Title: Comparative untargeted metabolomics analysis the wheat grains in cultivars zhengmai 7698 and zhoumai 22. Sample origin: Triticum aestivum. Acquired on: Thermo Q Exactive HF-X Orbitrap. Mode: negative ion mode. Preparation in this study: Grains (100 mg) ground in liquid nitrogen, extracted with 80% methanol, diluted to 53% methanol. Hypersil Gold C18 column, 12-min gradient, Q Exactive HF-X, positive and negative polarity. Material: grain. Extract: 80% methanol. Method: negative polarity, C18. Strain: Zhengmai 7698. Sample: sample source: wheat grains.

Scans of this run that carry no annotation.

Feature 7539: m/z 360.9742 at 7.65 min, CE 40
89.0231:41 112.9856:11 157.0110:42 195.1394:5 214.2604:65 221.1570:5 224.9994:7 252.9923:6 272.9974:5 275.2019:31 278.1163:4 293.1796:12 293.2120:100 300.9991:26 315.1942:32 320.9987:9 340.9916:13

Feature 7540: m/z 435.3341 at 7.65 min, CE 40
86.0432:8 131.0813:49 144.1078:7 173.1051:14 174.9572:8 199.1084:7 214.8371:100 226.7449:7 301.0056:19 374.9907:14 393.3151:11 414.9993:11 435.3363:75

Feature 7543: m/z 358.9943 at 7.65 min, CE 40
68.0036:12 112.9852:49 215.1037:48 215.1402:25 222.9622:24 254.9887:18 290.9885:30 291.1993:18 300.9882:28 313.1797:17 318.9845:31 338.9928:17 358.9911:100

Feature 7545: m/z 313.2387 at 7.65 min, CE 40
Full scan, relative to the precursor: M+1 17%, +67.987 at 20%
74.9901:18 91.0210:100 93.0011:10 125.8726:13 141.1290:16 146.9620:27 154.9920:11 157.0872:17 171.1031:17 174.9563:26 176.9622:36 176.9985:14 252.9935:33 264.9913:20 272.9998:33 292.9888:18 295.2312:13 300.9831:83

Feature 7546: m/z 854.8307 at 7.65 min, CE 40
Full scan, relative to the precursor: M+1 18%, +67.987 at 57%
85.9297:23 269.8528:23 278.8467:29 301.0051:100 499.1949:26 538.2014:25 579.3768:28 579.5671:25 745.3043:26 798.5809:26 830.6486:31

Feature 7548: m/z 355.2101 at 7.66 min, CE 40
59.0130:42 78.9857:11 153.8954:13 190.9906:16 196.0543:16 218.9852:44 227.2027:15 274.9981:15 287.2234:100 301.0054:60 314.9926:40 334.9970:21 355.2095:45

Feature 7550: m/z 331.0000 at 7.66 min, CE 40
55.8919:18 139.1153:18 206.9897:21 244.9866:27 262.9974:45 271.0012:28 290.9913:94 300.9780:44 301.0106:22 310.9911:38 330.9954:100

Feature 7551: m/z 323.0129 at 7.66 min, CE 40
96.9598:34 176.9979:31 214.9952:46 216.9924:40 219.0070:51 242.9890:43 254.9870:37 255.2005:100 262.9956:41 282.9825:33 283.0046:50 300.9718:72 301.0120:58 302.9906:70

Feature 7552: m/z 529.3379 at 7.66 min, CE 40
59.0130:35 106.8467:19 137.8704:18 153.9845:19 216.2738:26 247.9574:20 268.7751:21 300.9966:49 309.0616:16 390.4144:18 529.3387:100

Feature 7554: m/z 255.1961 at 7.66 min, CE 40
78.9583:39 92.9952:50 94.0446:21 105.9232:22 128.9964:26 140.9959:28 166.9931:30 170.9879:26 186.9397:70 187.1369:24 194.9894:42 195.1968:22 206.9887:35 214.9937:100 217.0458:32 217.0802:39 235.0029:66

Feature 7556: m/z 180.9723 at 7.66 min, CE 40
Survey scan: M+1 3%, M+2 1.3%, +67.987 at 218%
89.0232:2 101.0231:2 112.9844:100 149.0084:5

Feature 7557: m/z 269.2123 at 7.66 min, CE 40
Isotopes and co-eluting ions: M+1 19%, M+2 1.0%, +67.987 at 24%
132.9795:1 139.1131:1 143.0709:1 182.9888:1 209.0045:1 225.2252:1 228.9883:2 240.9913:1 248.9984:2 269.2122:100

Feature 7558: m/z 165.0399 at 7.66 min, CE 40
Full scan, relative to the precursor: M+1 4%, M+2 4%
74.9896:7 91.0209:3 93.0002:2 136.9314:9 149.0087:100 165.0401:30

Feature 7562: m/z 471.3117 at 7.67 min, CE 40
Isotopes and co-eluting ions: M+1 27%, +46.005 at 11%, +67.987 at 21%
109.0652:21 158.8385:10 300.9986:74 326.9922:10 427.3286:30 450.9891:10 471.3115:100

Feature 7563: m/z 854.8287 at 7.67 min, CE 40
162.0343:29 187.1943:37 199.1782:28 300.9800:100 546.1147:38

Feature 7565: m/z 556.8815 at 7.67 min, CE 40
70.0280:10 78.9581:17 148.9559:67 216.9454:17 224.0692:10 271.2276:71 284.9350:34 300.9915:32 346.1296:10 352.9250:27 439.8757:12 470.3613:8 496.3062:100 517.0022:11

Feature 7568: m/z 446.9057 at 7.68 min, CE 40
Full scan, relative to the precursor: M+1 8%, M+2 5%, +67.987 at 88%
118.9654:4 146.9602:45 174.9306:3 174.9554:100 242.9434:48 301.0050:5 310.9306:7

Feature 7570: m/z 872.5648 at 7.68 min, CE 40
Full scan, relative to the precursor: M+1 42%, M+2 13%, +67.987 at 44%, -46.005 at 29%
70.9120:10 112.9849:12 215.8583:100 300.9822:28 340.2930:11 480.0064:11 796.2775:11

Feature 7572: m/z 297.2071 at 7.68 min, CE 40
92.9275:19 102.9564:8 116.9862:9 132.9804:14 140.9955:6 149.0101:19 160.9747:39 183.0138:20 184.0210:7 190.9935:7 197.0294:11 228.9923:21 235.2068:40 248.9983:7 256.9817:29 276.9941:25 279.1998:22 297.2103:100

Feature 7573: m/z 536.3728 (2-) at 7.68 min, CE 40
108.8032:5 112.9852:8 140.0131:5 196.0407:7 213.3185:100 251.3304:5 252.3990:5 300.9819:25 339.3268:81 403.7004:5 536.3749:56 606.9116:5

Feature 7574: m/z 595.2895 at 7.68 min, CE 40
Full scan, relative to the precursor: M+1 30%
78.9583:31 152.9969:52 217.8705:67 217.8974:60 241.0153:22 279.2367:49 300.9980:37 595.2902:100

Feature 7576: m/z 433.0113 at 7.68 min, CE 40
80.0832:45 128.0013:45 149.0096:59 152.9965:70 165.0417:76 214.2058:67 214.2456:100 240.9926:49 300.8767:46 300.9911:78 379.3907:50 412.9967:59

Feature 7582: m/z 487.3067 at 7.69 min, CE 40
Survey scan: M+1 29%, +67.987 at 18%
58.0097:15 85.0290:23 211.9276:19 220.9786:37 300.9783:65 301.0202:30 443.3239:43 444.6646:20 487.3047:100

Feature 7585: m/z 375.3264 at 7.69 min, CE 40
102.9557:100 112.9845:28 170.9461:9 180.9738:5 215.1427:31 238.9310:22 300.9995:10 306.9842:3 307.1889:47 314.9894:7 333.3197:5 355.0010:5 359.0171:6 375.3273:59

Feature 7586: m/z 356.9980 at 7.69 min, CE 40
59.0321:5 73.1015:6 112.9852:11 145.0711:5 174.9566:9 177.1758:7 214.0159:100 214.0371:6 240.9925:8 266.9898:11 278.9802:8 288.9389:11 300.9699:10 301.0109:14 316.9894:20 336.9937:13

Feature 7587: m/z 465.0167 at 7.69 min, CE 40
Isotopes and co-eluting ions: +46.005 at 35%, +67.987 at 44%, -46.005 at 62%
50.9997:19 130.8345:20 175.9102:20 213.9551:25 213.9967:100 214.0343:50 214.0724:30 300.9738:31 397.1433:23

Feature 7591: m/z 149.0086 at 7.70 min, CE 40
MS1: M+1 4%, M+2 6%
69.9947:2 74.9895:9 83.0592:2 149.0087:100

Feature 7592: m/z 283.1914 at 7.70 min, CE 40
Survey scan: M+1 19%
98.0005:6 126.1184:4 148.8695:4 166.9942:7 194.9887:7 202.9937:7 214.9939:6 215.1679:17 216.9921:16 235.0017:5 239.2014:40 242.9894:10 262.9983:12 268.0406:7 283.1956:100

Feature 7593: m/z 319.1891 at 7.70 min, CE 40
112.9844:38 114.9887:31 120.0089:3 140.9960:4 166.9939:4 194.9884:4 214.9947:4 216.2442:32 238.9943:4 250.9969:4 251.2050:8 271.1709:5 273.1832:4 278.9912:10 298.9989:12 300.9820:6 305.1751:4 319.1890:100

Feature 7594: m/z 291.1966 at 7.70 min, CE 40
80.9644:10 86.9856:11 112.9845:37 154.9743:9 166.9929:6 174.9565:7 186.9997:11 202.9939:8 204.9909:11 207.0070:7 213.8020:84 222.9623:6 223.0016:6 230.9877:6 240.9922:6 250.9971:17 271.0038:11 291.1962:100

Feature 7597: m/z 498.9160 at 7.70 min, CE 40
67.0395:15 114.9889:24 123.1206:19 130.9840:20 158.9778:85 192.8985:15 200.2113:16 212.9578:18 226.9675:37 228.2370:15 294.9548:19 300.9836:100 321.3799:16 331.0947:19

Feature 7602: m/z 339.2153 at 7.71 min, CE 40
96.9595:8 183.0129:8 214.9196:8 214.9453:32 271.0028:4 271.2278:100 278.9866:5 290.9894:5 298.9962:9 300.9984:12 318.9864:7 337.2065:4 339.2160:51

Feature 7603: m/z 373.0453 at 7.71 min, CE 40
74.9903:13 91.0218:26 110.9756:9 116.9955:10 146.9602:69 174.9554:87 208.9789:22 214.8606:100 225.0079:38 264.9909:8 292.9890:9 300.9837:24 304.9140:53 305.1738:47 312.9937:11 332.9966:8 357.0138:77 358.9973:13

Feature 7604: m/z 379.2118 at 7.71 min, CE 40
118.9650:5 146.9601:48 174.9552:100 242.9432:24

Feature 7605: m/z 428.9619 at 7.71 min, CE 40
89.0238:77 112.9855:34 135.9442:17 157.0109:100 292.9945:19 293.2166:25 300.9713:80 301.0151:53 408.9949:32

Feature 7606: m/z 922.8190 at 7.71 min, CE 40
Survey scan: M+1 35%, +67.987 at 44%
124.0999:6 194.1297:6 200.8277:6 213.8491:100 213.8745:12 300.9949:32 340.1229:6 353.6851:7 477.4330:8 796.4781:7

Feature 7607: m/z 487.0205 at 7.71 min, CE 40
191.9227:12 301.0010:100 380.7243:13 443.3254:16

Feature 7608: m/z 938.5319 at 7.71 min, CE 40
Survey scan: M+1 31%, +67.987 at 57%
158.8588:13 215.1902:56 215.2169:100 300.9949:43 453.5085:14 821.8657:15 833.5967:16

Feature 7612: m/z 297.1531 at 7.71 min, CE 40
92.9278:13 102.9566:4 112.9853:6 132.9818:13 149.0100:8 160.9772:18 166.1623:4 183.0113:21 188.9972:5 197.0293:7 228.9681:4 228.9904:10 235.2066:41 253.2194:5 256.9879:16 276.9945:20 279.1974:22 297.1573:100

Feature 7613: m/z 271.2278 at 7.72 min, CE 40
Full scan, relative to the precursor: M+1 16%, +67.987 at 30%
202.9939:1 204.9924:1 215.9400:3 223.0008:1 225.2223:2 250.9966:1 253.2178:2 269.2158:1 271.2278:100

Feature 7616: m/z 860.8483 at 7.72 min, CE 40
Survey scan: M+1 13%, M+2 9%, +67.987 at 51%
288.3261:15 301.0027:100 556.7951:14 710.1884:39

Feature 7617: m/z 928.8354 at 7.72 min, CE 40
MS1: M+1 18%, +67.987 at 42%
109.1135:11 171.1877:11 216.8674:100 301.0000:26

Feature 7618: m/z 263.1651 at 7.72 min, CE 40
58.9887:4 78.9583:8 92.9287:6 104.0449:4 122.9992:3 128.9961:6 158.8926:5 166.9935:5 187.1869:4 194.9901:10 202.9937:9 219.1749:100 222.9823:9 223.0019:14 242.9903:16 243.0120:6 263.1650:78

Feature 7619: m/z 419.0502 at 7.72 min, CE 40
106.9320:10 146.9602:10 216.0901:100 300.9702:12 301.0036:21 398.9939:11 412.2468:10 414.2957:10

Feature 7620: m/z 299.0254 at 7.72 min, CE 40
77.9859:5 94.9245:7 110.1140:6 116.9957:7 150.9886:36 190.9935:9 208.9789:9 211.0010:8 216.0436:10 216.0861:22 238.9971:13 249.8437:7 259.0037:12 266.9632:28 278.9915:30 282.9955:100

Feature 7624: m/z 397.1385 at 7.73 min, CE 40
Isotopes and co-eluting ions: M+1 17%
57.0331:1 78.9576:1 90.9324:4 96.9588:2 140.9971:1 146.9228:4 154.9853:1 167.0870:28 192.9281:3 199.2326:1 205.1600:3 215.0676:16 272.2958:1 300.9990:4 356.9847:2 376.9924:3 381.1078:6 397.1389:100

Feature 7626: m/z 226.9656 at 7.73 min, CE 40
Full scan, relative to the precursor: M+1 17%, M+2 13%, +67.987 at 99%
70.9978:5 86.9932:8 92.9953:4 102.9874:10 114.9877:16 128.9959:3 130.9825:79 140.9954:5 142.9930:7 158.9776:100 163.0001:7 178.9928:10 181.0728:5 187.0012:5 187.0197:2 193.8374:2 206.9893:9 210.9761:6

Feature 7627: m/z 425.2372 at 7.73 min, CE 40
87.8976:3 96.9588:24 112.9852:5 116.0437:4 146.9617:4 158.8738:3 174.9580:4 180.8985:4 191.7725:3 217.9348:18 217.9605:8 288.9408:6 300.9897:8 384.9983:5 407.4521:4 425.2368:100

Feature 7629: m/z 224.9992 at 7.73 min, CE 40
68.9949:4 74.1021:4 74.9903:10 89.0233:39 110.9760:6 116.9958:4 128.9961:4 140.9392:3 144.8767:3 150.9892:7 157.0109:17 176.9971:8 179.0567:8 184.9871:4 185.0036:6 204.9897:30 205.0044:5 208.9759:100

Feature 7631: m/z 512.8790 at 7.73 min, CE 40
104.9528:100 112.9859:56 132.0159:20 240.9321:44 301.0030:37 308.9188:35

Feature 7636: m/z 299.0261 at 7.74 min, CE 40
94.9248:8 116.9956:8 133.0955:6 149.0103:9 150.9877:52 152.9688:9 161.0733:6 190.9940:7 208.9784:8 218.9891:9 230.9879:7 232.9863:8 238.9958:14 259.0030:9 266.9639:31 268.9464:8 278.9911:26 282.9957:100

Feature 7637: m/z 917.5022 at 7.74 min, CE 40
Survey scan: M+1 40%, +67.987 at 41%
86.4661:12 94.2348:12 107.8988:14 113.4385:11 214.5257:67 214.5516:100 229.1794:13 300.9905:51

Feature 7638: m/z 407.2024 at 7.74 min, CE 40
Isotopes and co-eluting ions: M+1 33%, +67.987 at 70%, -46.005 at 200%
73.0294:11 75.0530:10 112.9845:81 152.9971:14 155.2017:12 232.0043:12 271.2281:100 301.0074:47 326.9958:10 339.2157:88 346.9991:14 386.9926:17

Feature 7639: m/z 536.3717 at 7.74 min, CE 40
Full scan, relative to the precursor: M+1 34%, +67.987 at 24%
78.9584:11 112.9852:16 196.0386:9 219.9919:9 300.9755:14 301.0087:14 339.3271:100 487.8713:8 536.3716:71

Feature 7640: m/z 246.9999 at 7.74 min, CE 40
92.8965:8 92.9954:9 103.9270:8 110.9745:86 130.9936:9 140.9955:17 150.9531:50 176.9983:11 178.9476:67 178.9654:13 178.9917:57 199.0006:25 206.9879:41 216.0471:63 216.0728:15 226.9933:47 227.0182:9 247.0012:100

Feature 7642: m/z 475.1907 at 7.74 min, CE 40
112.9846:100 213.8653:14 213.8962:26 213.9351:87 213.9727:20 263.8429:11 271.2310:41 300.9900:34 339.2160:56 357.3200:23 359.3357:14 395.3370:15 413.3492:35

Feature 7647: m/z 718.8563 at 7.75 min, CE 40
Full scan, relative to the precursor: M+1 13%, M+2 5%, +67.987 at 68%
53.2647:13 59.1906:15 62.5096:29 62.5127:17 63.2360:13 77.3820:13 301.0003:100 710.5254:17 710.6419:27

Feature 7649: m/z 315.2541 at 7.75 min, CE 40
110.9746:57 121.0657:5 150.9547:10 178.9499:17 178.9643:8 178.9937:4 216.1504:26 226.9949:6 228.9915:4 247.2088:6 266.9890:8 272.1421:4 274.9958:6 294.9813:5 297.2451:7 301.0035:8 313.2426:6 315.2579:100

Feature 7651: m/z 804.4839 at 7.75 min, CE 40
78.9586:13 255.2326:30 279.2359:10 281.2487:100 300.9982:26 433.8543:7 744.5692:22 761.4048:7

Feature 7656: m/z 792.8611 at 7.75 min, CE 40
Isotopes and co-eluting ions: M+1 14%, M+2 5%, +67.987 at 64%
57.9947:15 112.0896:14 247.1433:15 300.9944:100 596.1293:14 709.4904:27

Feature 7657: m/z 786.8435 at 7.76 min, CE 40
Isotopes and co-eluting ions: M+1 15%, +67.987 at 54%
54.9858:8 65.9788:9 80.9240:8 144.1191:9 215.7918:100 220.0601:9 301.0008:19

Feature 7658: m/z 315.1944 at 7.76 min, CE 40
76.9260:6 93.0338:6 110.8545:6 110.9745:100 121.0661:18 150.9547:20 178.9499:33 178.9645:23 217.1238:8 226.9948:10 228.9922:9 247.2094:11 254.9905:8 266.9890:16 274.9981:9 294.9829:11 297.2465:11 300.9918:18

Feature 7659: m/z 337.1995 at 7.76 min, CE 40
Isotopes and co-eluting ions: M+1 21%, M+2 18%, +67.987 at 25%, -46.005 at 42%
96.9599:8 132.9796:8 167.8325:6 200.9681:6 213.7747:54 213.8006:36 240.9919:6 266.9892:7 268.9863:7 269.2126:100 276.9918:10 291.1953:25 296.9972:7 300.9866:24 316.9871:15 337.2002:51

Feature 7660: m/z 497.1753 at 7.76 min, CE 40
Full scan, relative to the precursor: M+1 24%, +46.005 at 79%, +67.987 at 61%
89.0241:34 101.9841:12 112.9845:97 157.0126:45 204.8741:11 215.9172:24 215.9426:100 225.0007:17 293.2146:25 300.9982:30 315.1983:28 361.2033:26 438.7495:13 451.2697:12 455.0153:12

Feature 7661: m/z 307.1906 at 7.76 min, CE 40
102.9556:100 112.9843:13 170.9439:9 216.9910:2 238.9353:4 239.2038:3 247.0034:2 266.9910:7 286.9939:2 289.1853:4 300.9679:4 301.0102:7 307.1895:30

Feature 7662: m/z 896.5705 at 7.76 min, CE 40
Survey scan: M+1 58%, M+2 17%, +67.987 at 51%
88.0450:20 115.1175:19 300.9988:100 359.0612:20 664.1231:19 813.2476:24

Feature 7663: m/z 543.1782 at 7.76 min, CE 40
112.9845:100 147.8883:15 180.9736:13 193.0846:13 271.2307:30 300.9797:24 301.0112:14 339.2181:43 379.1392:14 453.2100:14 475.3503:34

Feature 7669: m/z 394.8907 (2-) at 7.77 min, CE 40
62.5115:23 102.9475:48 146.9379:100 158.9288:12 174.9558:19 190.9280:96 200.5528:11 258.9174:17 265.1513:15 300.9948:76 334.9922:15 351.6059:11 374.9914:14 522.0121:12 557.6594:12 587.3122:11 587.4200:11 709.9808:25

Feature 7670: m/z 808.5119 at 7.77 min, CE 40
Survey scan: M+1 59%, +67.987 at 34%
83.0982:30 133.9626:30 158.8968:29 300.9699:100 301.0124:68 571.8018:40 589.8037:33 710.8724:58

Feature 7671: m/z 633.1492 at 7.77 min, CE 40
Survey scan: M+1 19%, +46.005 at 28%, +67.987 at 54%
212.7828:8 214.8598:100 297.1287:7 301.0050:21 479.4854:8 601.0626:11

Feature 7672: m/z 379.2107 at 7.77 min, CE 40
118.9653:5 146.9602:48 174.9554:100 242.9433:26

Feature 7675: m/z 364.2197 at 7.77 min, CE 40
54.0479:11 82.1099:13 103.9126:11 131.9849:23 158.9792:23 159.9788:66 164.1705:12 214.9310:12 215.0082:24 215.0472:50 215.0841:21 227.9704:21 246.2737:10 278.2238:16 296.2311:100 300.9908:29 364.2180:65

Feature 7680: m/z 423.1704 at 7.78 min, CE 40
50.0237:5 174.9575:5 218.9826:11 228.9392:6 300.9674:11 301.0084:16 301.7651:6 314.9890:10 349.1722:6 355.1845:8 377.1648:100 402.9943:9

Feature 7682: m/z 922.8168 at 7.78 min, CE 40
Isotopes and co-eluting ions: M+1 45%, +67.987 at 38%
67.0724:43 79.8892:37 96.8593:33 100.9888:35 143.1538:40 300.9730:100 301.0129:60 430.5245:40 431.2833:34 690.6775:37
